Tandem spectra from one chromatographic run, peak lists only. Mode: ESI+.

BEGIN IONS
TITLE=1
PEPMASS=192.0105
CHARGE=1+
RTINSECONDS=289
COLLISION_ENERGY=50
45.0335 100
60.0809 85
147.8230 32
END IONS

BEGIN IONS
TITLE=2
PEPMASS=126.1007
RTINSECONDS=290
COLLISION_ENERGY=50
97.0742 4
99.0898 6
109.0742 33
126.1008 100
END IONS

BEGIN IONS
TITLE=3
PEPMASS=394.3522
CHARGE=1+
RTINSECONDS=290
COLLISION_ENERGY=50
259.2713 68
267.1067 64
382.1356 64
394.3485 100
END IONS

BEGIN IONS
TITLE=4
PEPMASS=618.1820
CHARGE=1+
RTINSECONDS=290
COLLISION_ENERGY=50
97.9193 16
500.1434 30
501.1415 100
560.1664 70
END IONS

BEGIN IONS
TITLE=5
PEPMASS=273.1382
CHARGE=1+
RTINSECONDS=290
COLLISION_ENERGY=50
180.0807 100
END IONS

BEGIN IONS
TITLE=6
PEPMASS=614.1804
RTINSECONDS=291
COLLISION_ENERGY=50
480.1265 11
481.1312 14
495.1473 57
496.1530 83
555.1664 86
614.1812 100
END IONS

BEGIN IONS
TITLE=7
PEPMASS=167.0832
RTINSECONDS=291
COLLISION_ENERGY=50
104.0575 12
120.0807 14
121.0842 100
END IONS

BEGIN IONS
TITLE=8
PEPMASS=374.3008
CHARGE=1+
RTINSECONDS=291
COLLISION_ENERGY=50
59.5434 92
101.0014 94
218.2006 96
335.8499 100
END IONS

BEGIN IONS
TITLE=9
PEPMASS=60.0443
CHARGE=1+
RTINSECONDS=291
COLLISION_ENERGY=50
43.0178 36
60.0443 100
END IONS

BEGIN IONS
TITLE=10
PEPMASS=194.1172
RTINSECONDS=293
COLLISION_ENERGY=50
58.4556 29
67.4143 39
72.5567 30
72.8011 30
98.6101 30
135.0441 100
145.6434 37
190.4585 33
194.1175 72
END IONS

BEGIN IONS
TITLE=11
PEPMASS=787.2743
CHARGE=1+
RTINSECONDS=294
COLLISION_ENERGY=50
247.2637 12
302.2604 13
497.1420 40
498.1515 59
557.1600 86
616.1709 100
END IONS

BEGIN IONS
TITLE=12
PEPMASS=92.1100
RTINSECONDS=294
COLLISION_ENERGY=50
46.0643 42
47.0533 100
61.3942 26
64.7359 19
70.7024 25
92.1103 57
END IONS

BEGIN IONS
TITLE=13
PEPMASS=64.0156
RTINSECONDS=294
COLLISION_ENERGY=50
49.4233 100
END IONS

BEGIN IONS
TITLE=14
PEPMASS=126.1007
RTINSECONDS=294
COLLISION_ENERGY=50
97.0745 5
99.0900 7
109.0742 35
126.1009 100
END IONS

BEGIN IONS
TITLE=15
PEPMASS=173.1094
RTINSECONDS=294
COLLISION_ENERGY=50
109.0738 9
110.0775 18
126.1004 70
127.1052 100
173.1079 16
END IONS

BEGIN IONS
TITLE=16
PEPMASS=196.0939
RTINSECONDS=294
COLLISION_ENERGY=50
45.0447 57
46.0370 45
74.9348 53
152.0568 100
END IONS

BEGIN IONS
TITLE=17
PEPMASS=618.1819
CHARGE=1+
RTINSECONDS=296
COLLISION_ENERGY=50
96.9920 20
230.2833 19
330.7656 23
499.1495 24
500.1426 39
501.1409 100
560.1622 83
END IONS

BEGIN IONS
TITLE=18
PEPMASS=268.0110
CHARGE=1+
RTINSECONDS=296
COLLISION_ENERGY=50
54.2845 98
64.0971 100
115.2430 83
156.3207 84
END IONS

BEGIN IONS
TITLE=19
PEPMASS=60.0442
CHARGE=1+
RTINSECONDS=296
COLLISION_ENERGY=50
43.0178 36
60.0443 100
END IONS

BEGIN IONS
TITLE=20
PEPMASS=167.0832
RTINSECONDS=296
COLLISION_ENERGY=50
104.0574 10
120.0806 13
121.0842 100
END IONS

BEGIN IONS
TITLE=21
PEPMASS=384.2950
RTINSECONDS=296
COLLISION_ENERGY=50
51.2632 74
53.7232 69
59.0493 100
294.3322 77
357.7002 97
END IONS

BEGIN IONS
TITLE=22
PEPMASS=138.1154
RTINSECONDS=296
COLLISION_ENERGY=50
47.0531 24
54.0196 20
91.1069 100
92.1104 37
111.9973 18
END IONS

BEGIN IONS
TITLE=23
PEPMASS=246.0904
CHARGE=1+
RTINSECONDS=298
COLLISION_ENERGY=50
60.0808 100
73.8801 55
82.0288 78
187.0181 88
246.0920 98
END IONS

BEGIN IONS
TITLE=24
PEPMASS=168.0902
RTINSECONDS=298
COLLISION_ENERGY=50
68.9265 10
120.0807 100
121.0843 29
122.0878 79
150.0555 20
END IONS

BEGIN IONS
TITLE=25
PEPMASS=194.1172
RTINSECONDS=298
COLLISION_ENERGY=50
45.9599 31
57.6158 36
99.2827 39
133.2536 35
135.0441 100
194.1177 56
END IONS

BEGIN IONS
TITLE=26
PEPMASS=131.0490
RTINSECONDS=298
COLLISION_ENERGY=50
44.0494 12
86.0963 100
103.0544 76
END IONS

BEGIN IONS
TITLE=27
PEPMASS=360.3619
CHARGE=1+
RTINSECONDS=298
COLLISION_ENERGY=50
58.0651 39
91.0544 100
300.9255 31
360.3633 83
END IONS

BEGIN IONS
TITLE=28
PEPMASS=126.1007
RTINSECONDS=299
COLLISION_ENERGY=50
97.0743 3
98.0866 1
99.0897 6
109.0743 29
126.1008 100
END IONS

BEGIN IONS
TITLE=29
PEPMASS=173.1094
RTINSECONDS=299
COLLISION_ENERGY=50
58.9771 9
126.1006 75
127.1050 100
156.0876 10
END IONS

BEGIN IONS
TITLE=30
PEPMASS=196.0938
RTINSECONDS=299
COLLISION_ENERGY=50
45.6656 88
50.6626 80
51.1114 98
90.7751 88
117.5869 100
END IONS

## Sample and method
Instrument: Thermo Orbitrap Exploris 240
This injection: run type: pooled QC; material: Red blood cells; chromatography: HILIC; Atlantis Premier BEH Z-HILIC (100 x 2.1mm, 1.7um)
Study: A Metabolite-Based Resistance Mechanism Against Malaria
